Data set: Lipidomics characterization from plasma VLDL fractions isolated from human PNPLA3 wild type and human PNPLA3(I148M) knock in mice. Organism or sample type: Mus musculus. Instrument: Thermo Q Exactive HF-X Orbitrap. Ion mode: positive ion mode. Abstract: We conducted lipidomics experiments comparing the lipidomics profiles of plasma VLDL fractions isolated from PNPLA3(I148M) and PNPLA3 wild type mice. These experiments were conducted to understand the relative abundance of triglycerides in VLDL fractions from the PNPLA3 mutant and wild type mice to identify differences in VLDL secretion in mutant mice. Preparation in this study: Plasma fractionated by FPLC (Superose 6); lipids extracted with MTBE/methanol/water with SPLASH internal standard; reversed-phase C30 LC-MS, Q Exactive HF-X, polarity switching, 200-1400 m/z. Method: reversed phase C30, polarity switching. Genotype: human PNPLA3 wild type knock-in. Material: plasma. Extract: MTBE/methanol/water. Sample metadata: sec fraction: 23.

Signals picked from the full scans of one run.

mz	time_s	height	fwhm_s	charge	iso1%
483.409	1279	4.5e5	198	-	-
212.445	1279	3.9e5	4	-	-
344.228	1279	3.4e5	21	-	-
212.194	1279	6.6e5	10	-	-
995.796	1279	5.9e5	4	-	-
785.672	1279	5.9e5	7	-	-
891.814	1279	5.7e5	5	-	-
962.819	1279	4.3e5	4	-	-
717.615	1279	4.1e5	12	-	-
551.504	1279	3.3e5	4	-	-
869.700	1280	4.9e5	5	-	-
269.172	1280	2.8e5	19	-	-
345.188	1280	2.6e5	18	-	-
766.717	1280	2.6e5	18	-	-
213.087	1280	2.3e5	14	-	-
938.817	1281	5.0e5	6	-	-
241.129	1281	2.6e5	20	-	-
282.117	1281	1.9e5	17	-	-
388.254	1282	2.6e5	19	-	-
510.404	1282	2.5e5	20	-	-
252.181	1282	2.0e5	16	-	-
243.156	1282	1.9e5	8	-	-
277.202	1282	1.8e5	11	-	-
215.125	1283	4.0e5	24	-	-
921.732	1283	3.5e5	5	1	69
227.070	1283	2.2e5	4	-	-
261.066	1283	1.9e5	16	-	-
246.120	1283	1.9e5	17	-	-
647.628	1283	1.9e5	9	-	-
571.462	1283	1.8e5	10	-	-
267.157	1283	1.7e5	16	-	-
908.768	1284	3.0e5	3	-	-
270.142	1284	1.7e5	14	-	-
311.208	1284	1.4e5	7	-	-
1007.864	1285	3.3e5	18	-	-
739.573	1285	3.3e5	18	-	-
726.612	1285	2.4e5	14	-	-
409.198	1285	2.1e5	12	-	-
659.604	1285	2.0e5	15	-	-
307.249	1285	1.9e5	13	-	-
370.354	1285	1.8e5	5	-	-
213.171	1285	1.8e5	5	-	-
373.183	1285	1.7e5	15	-	-
887.791	1286	5.2e5	5	-	-
709.614	1286	3.9e5	17	-	-
1023.872	1286	2.4e5	9	-	-
231.135	1286	2.3e5	16	-	-
311.256	1286	1.6e5	11	-	-
933.825	1287	4.3e5	7	1	83
337.104	1287	4.2e5	39	-	-
385.347	1287	2.2e5	4	-	-
791.690	1287	2.0e5	12	-	-
561.573	1287	1.8e5	13	-	-
372.280	1287	1.5e5	11	-	-
955.773	1287	5.0e5	6	1	88
1021.857	1287	3.8e5	6	-	-
986.892	1287	2.8e5	14	-	-
443.334	1287	2.6e5	57	-	-
214.217	1287	2.4e5	73	-	-
365.136	1287	2.4e5	18	-	-
814.715	1287	2.1e5	13	-	-
518.260	1287	1.6e5	6	-	-
272.186	1287	1.4e5	8	-	-
841.727	1288	4.8e5	5	1	58
283.225	1288	3.0e5	17	-	-
293.270	1288	2.7e5	19	-	-
1002.850	1288	2.6e5	5	1	80
658.511	1288	2.6e5	17	-	-
415.303	1288	2.5e5	18	-	-
907.809	1288	2.1e5	3	-	-
770.691	1288	1.9e5	16	-	-
765.720	1288	1.7e5	12	-	-
739.704	1288	1.7e5	7	-	-
413.266	1289	4.6e5	19	-	-
680.579	1289	2.6e5	18	-	-
385.293	1289	1.7e5	12	-	-
257.136	1289	1.5e5	11	-	-
399.308	1290	4.1e5	39	-	-
979.850	1290	3.8e5	15	-	-
443.183	1290	3.6e5	17	-	-
815.713	1290	3.4e5	11	-	-
685.436	1290	3.1e5	15	1	58
272.155	1290	2.9e5	18	-	-
219.145	1290	2.4e5	15	-	-
212.176	1290	1.7e5	13	-	-
202.144	1290	1.7e5	18	-	-
341.157	1290	1.5e5	7	-	-
240.108	1290	1.5e5	6	-	-
929.759	1291	4.4e5	5	1	76
995.840	1291	3.9e5	4	-	-
227.100	1291	3.3e5	19	-	-
344.176	1291	2.7e5	17	-	-
239.080	1291	1.8e5	13	-	-
959.840	1292	4.7e5	8	1	48
409.312	1292	2.7e5	17	-	-
669.629	1292	1.4e5	4	-	-
816.716	1293	1.7e5	4	-	-
204.124	1293	1.4e5	11	-	-
954.840	1294	6.2e5	15	-	-
328.254	1294	4.5e5	26	-	-
339.139	1294	3.1e5	21	-	-
272.970	1294	2.1e5	15	-	-
339.178	1294	1.6e5	4	-	-
301.162	1294	1.5e5	13	-	-
444.324	1294	1.5e5	5	-	-
299.110	1294	4.0e5	19	-	-
341.266	1294	3.4e5	37	-	-
231.120	1294	1.5e5	5	-	-
315.178	1295	3.0e5	18	-	-
269.065	1295	2.8e5	17	-	-
266.197	1295	2.5e5	6	-	-
785.686	1295	2.2e5	15	-	-
761.674	1295	2.0e5	10	-	-
923.746	1296	4.9e5	5	1	78
263.149	1296	2.3e5	17	-	-
257.161	1296	2.1e5	11	-	-
225.706	1297	5.6e5	12	-	-
225.950	1297	5.4e5	6	-	-
970.863	1297	4.0e5	4	-	-
958.846	1297	3.1e5	12	-	-
309.131	1297	2.5e5	236	-	-
390.298	1297	2.3e5	18	-	-
533.541	1297	1.9e5	4	-	-
225.957	1298	3.9e5	11	-	-
969.862	1298	3.6e5	8	-	-
430.364	1298	2.3e5	73	-	-
224.787	1299	6.0e5	7	-	-
246.128	1299	5.8e5	395	-	-
411.351	1299	5.2e5	271	-	-
244.166	1299	3.7e5	131	-	-
438.228	1299	3.4e5	30	-	-
617.635	1299	3.2e5	47	-	-
686.657	1299	3.0e5	18	-	-
905.768	1299	2.9e5	4	-	-
542.427	1299	2.3e5	70	-	-
340.332	1299	2.2e5	16	-	-
261.242	1299	1.9e5	9	-	-
917.832	1300	5.7e5	8	-	-
945.859	1300	5.1e5	12	-	-
339.051	1300	4.4e5	143	-	-
964.831	1300	2.6e5	5	-	-
266.148	1300	2.4e5	216	-	-
1071.940	1300	2.4e5	18	-	-
280.176	1300	2.3e5	20	-	-
384.347	1301	2.2e5	21	-	-
278.269	1301	2.0e5	10	-	-
351.330	1301	2.8e5	18	-	-
261.066	1301	2.4e5	18	-	-
210.099	1301	1.7e5	29	-	-
212.692	1302	6.7e5	6	-	-
257.124	1302	5.9e5	168	-	-
212.698	1302	5.2e5	6	-	-
546.286	1302	4.7e5	73	-	-
393.333	1302	4.2e5	79	-	-
212.943	1302	3.8e5	5	-	-
212.949	1302	2.9e5	4	-	-
552.507	1302	2.6e5	6	-	-
221.101	1302	2.4e5	27	-	-
469.393	1302	2.0e5	26	-	-
408.368	1303	6.6e5	456	-	-
893.830	1303	4.8e5	4	-	-
871.717	1303	4.4e5	4	-	-
1059.927	1303	2.4e5	4	-	-
325.162	1303	2.3e5	85	-	-
883.798	1304	5.6e5	3	-	-
248.135	1304	3.5e5	37	-	-
240.171	1304	2.1e5	17	-	-
392.288	1304	1.8e5	5	-	-
551.503	1305	6.1e5	7	-	-
902.713	1305	3.4e5	3	-	-
938.818	1305	3.4e5	5	-	-
923.747	1305	2.9e5	5	-	-
255.145	1305	2.6e5	27	-	-
785.654	1305	2.5e5	3	-	-
308.243	1305	2.0e5	60	-	-
325.198	1305	1.9e5	25	-	-
291.254	1305	1.9e5	23	-	-
217.120	1305	1.8e5	10	-	-
327.178	1305	1.6e5	20	-	-
719.574	1306	4.8e5	5	1	60
415.211	1306	3.6e5	184	-	-
233.079	1306	2.7e5	41	-	-
452.358	1306	2.0e5	17	-	-
211.144	1306	1.8e5	6	-	-
339.177	1306	1.5e5	12	-	-
415.303	1307	2.6e5	16	-	-
725.688	1307	2.2e5	7	-	-
420.332	1307	1.7e5	10	-	-
267.157	1307	1.6e5	14	-	-
323.183	1307	1.6e5	17	-	-
934.831	1308	3.9e5	16	1	79
540.448	1308	2.8e5	69	-	-
884.806	1308	2.4e5	11	-	-
202.144	1308	2.0e5	12	-	-
262.050	1308	1.7e5	15	-	-
240.146	1308	1.5e5	9	-	-
245.161	1308	1.3e5	10	-	-
872.771	1308	3.9e5	11	-	-
830.801	1308	2.9e5	6	-	-
390.298	1308	2.4e5	14	-	-
311.256	1308	1.6e5	8	-	-
372.280	1309	2.4e5	6	-	-
270.142	1309	2.3e5	14	-	-
369.298	1309	2.2e5	13	-	-
365.192	1309	1.6e5	6	-	-
443.183	1311	3.4e5	11	-	-
365.136	1311	2.5e5	17	-	-
483.272	1311	2.5e5	9	-	-
343.224	1311	2.2e5	13	-	-
213.087	1311	1.7e5	10	-	-
243.157	1311	1.5e5	4	-	-
679.575	1312	5.9e5	11	-	-
940.832	1312	4.5e5	14	1	59
266.173	1312	2.9e5	36	-	-
989.864	1312	2.7e5	15	-	-
705.591	1312	2.0e5	7	-	-
409.198	1312	2.0e5	13	-	-
761.672	1312	1.9e5	7	-	-
385.293	1312	1.6e5	7	-	-
221.176	1312	1.5e5	10	-	-
524.368	1312	1.3e5	7	-	-
895.773	1313	5.2e5	5	1	59
915.822	1313	3.2e5	6	-	-
961.856	1313	3.1e5	5	-	-
858.792	1313	2.7e5	4	-	-
689.694	1313	2.2e5	9	-	-
766.718	1313	2.1e5	14	-	-
770.691	1313	2.0e5	12	-	-
751.632	1313	1.7e5	7	-	-
341.157	1313	1.5e5	8	-	-
311.145	1313	1.4e5	7	-	-
309.203	1313	1.4e5	3	-	-
722.589	1314	4.7e5	14	-	-
688.639	1314	4.6e5	13	-	-
685.437	1314	3.7e5	10	-	-
979.853	1314	3.6e5	7	1	71
283.224	1314	3.1e5	37	-	-
299.110	1314	3.0e5	16	-	-
437.193	1314	2.6e5	34	-	-
814.715	1314	2.2e5	10	-	-
249.156	1314	2.1e5	49	-	-
287.147	1314	1.9e5	10	-	-
329.193	1314	1.9e5	7	-	-
215.175	1314	1.8e5	9	-	-
457.277	1314	1.6e5	6	-	-
337.234	1314	1.5e5	10	-	-
680.579	1315	2.4e5	12	-	-
268.140	1315	1.8e5	4	-	-
444.324	1315	1.7e5	8	-	-
969.890	1315	1.6e5	4	-	-
341.193	1315	1.5e5	23	-	-
310.235	1315	5.2e5	15	-	-
374.303	1315	4.5e5	15	-	-
728.635	1315	4.5e5	6	-	-
869.758	1315	3.3e5	4	1	75
227.100	1315	3.2e5	16	-	-
207.085	1315	3.1e5	40	-	-
551.241	1315	1.9e5	8	-	-
406.293	1315	1.8e5	11	-	-
345.188	1315	1.5e5	10	-	-
978.850	1316	5.3e5	9	-	-
383.367	1316	4.1e5	6	-	-
272.155	1316	2.7e5	15	-	-
658.511	1316	2.6e5	86	-	-
935.840	1316	2.3e5	4	-	-
743.678	1316	1.8e5	10	-	-
875.753	1317	3.3e5	13	-	-
910.824	1317	2.5e5	7	-	-
591.565	1317	1.4e5	13	-	-
512.301	1318	4.2e5	40	-	-
808.775	1318	2.4e5	4	-	-
533.541	1318	2.0e5	43	-	-
251.125	1318	1.6e5	14	-	-
212.139	1318	1.6e5	11	-	-
207.149	1318	1.6e5	23	-	-
584.474	1318	1.5e5	16	-	-
219.211	1319	3.7e5	5	-	-
335.978	1319	2.5e5	51	-	-
384.347	1319	2.4e5	48	-	-
232.155	1319	2.1e5	77	-	-
381.340	1319	2.1e5	19	-	-
321.264	1319	2.0e5	8	-	-
600.468	1319	1.9e5	19	-	-
420.332	1319	1.9e5	14	-	-
549.538	1319	1.8e5	21	-	-
318.300	1319	1.7e5	8	-	-
1000.901	1319	1.6e5	6	-	-
453.398	1319	1.6e5	20	-	-
212.159	1319	1.5e5	15	-	-
309.153	1319	1.4e5	17	-	-
253.191	1319	1.4e5	4	-	-
287.273	1320	5.0e5	5	-	-
215.180	1320	4.6e5	5	-	-
259.242	1320	4.4e5	6	-	-
247.242	1320	4.0e5	6	-	-
233.226	1320	3.7e5	5	-	-
711.548	1320	3.5e5	5	-	-
203.180	1320	3.5e5	5	-	-
419.315	1320	3.1e5	6	-	-
273.258	1320	3.0e5	5	-	-
278.269	1320	2.9e5	13	-	-
386.378	1320	2.6e5	4	-	-
201.164	1320	2.2e5	4	-	-
723.512	1320	2.0e5	5	-	-
222.171	1320	1.6e5	3	-	-
297.167	1320	1.6e5	28	-	-
257.226	1321	5.9e5	6	-	-
203.139	1321	4.2e5	94	-	-
675.659	1321	2.2e5	16	-	-
286.238	1321	2.1e5	24	-	-
288.253	1321	2.0e5	16	-	-
217.195	1321	1.9e5	4	-	-
368.316	1321	1.8e5	8	-	-
228.146	1321	1.4e5	13	-	-
302.234	1321	1.2e5	6	-	-
537.526	1322	2.3e5	4	-	-
475.393	1322	1.8e5	18	-	-
294.939	1322	1.6e5	18	-	-
361.033	1322	1.6e5	18	-	-
254.161	1322	1.5e5	7	-	-
747.524	1322	5.8e5	47	-	-
745.657	1322	5.6e5	156	-	-
774.692	1322	5.5e5	121	-	-
1001.885	1322	4.4e5	13	1	76
667.663	1322	1.9e5	15	-	-
714.659	1322	1.9e5	11	-	-
769.693	1322	1.8e5	8	-	-
202.144	1322	1.5e5	20	-	-
205.075	1322	1.4e5	9	-	-
244.140	1323	1.8e5	19	-	-
354.285	1323	1.8e5	10	-	-
288.130	1323	1.5e5	3	-	-
716.634	1324	5.8e5	10	1	61
1007.865	1324	3.3e5	19	-	-
301.126	1324	1.5e5	17	-	-
227.187	1325	2.2e5	26	-	-
226.203	1325	2.0e5	4	-	-
345.188	1325	2.0e5	18	-	-
226.210	1325	1.6e5	4	-	-
1027.907	1326	2.0e5	5	-	-
1070.057	1326	1.6e5	9	-	-
204.160	1326	1.5e5	22	-	-
936.845	1327	6.5e5	7	1	94
255.218	1327	2.0e5	40	-	-
726.612	1327	1.9e5	17	-	-
452.358	1327	1.9e5	8	-	-
765.720	1327	1.6e5	6	-	-
250.130	1327	1.3e5	4	-	-
443.183	1328	3.1e5	15	-	-
814.715	1328	2.0e5	12	-	-
270.143	1328	1.8e5	18	-	-
751.633	1328	1.5e5	12	-	-
551.241	1329	2.2e5	18	-	-
219.699	1329	1.9e5	3	-	-
320.256	1329	1.9e5	17	-	-
301.162	1329	1.8e5	18	-	-
518.260	1329	1.5e5	11	-	-
283.187	1329	1.4e5	7	-	-
935.804	1329	4.3e5	12	-	-
227.100	1329	4.0e5	18	-	-
344.176	1329	3.3e5	16	-	-
272.155	1329	2.5e5	17	-	-
266.173	1329	2.5e5	19	-	-
409.198	1329	1.9e5	13	-	-
243.157	1329	1.9e5	26	-	-
425.287	1329	1.9e5	10	-	-
483.272	1329	1.8e5	12	-	-
311.256	1329	1.8e5	12	-	-
739.705	1329	1.7e5	12	-	-
667.662	1329	1.6e5	12	-	-
257.136	1329	1.4e5	8	-	-
413.266	1330	4.1e5	18	-	-
350.266	1330	3.8e5	18	-	-
982.878	1330	3.1e5	6	-	-
770.690	1330	2.6e5	17	-	-
989.864	1330	2.5e5	14	-	-
743.679	1330	2.0e5	11	-	-
579.535	1330	1.7e5	5	-	-
337.234	1330	1.7e5	13	-	-
407.335	1330	1.5e5	26	-	-
254.161	1330	1.4e5	10	-	-
212.176	1330	1.2e5	12	-	-
645.666	1331	2.7e5	79	-	-
761.672	1331	2.4e5	10	-	-
915.778	1331	2.3e5	5	-	-
287.147	1331	2.2e5	16	-	-
766.719	1331	2.0e5	19	-	-
385.293	1331	2.0e5	12	-	-
265.127	1331	1.9e5	14	-	-
369.298	1331	1.9e5	18	-	-
220.106	1331	1.4e5	10	-	-
310.235	1332	6.5e5	17	-	-
679.576	1332	6.0e5	14	1	47
299.110	1332	3.4e5	17	-	-
685.436	1332	3.3e5	16	1	59
341.266	1332	3.3e5	16	-	-
390.298	1332	2.2e5	16	-	-
406.293	1332	1.9e5	16	-	-
212.140	1332	1.9e5	8	-	-
705.591	1332	1.6e5	12	-	-
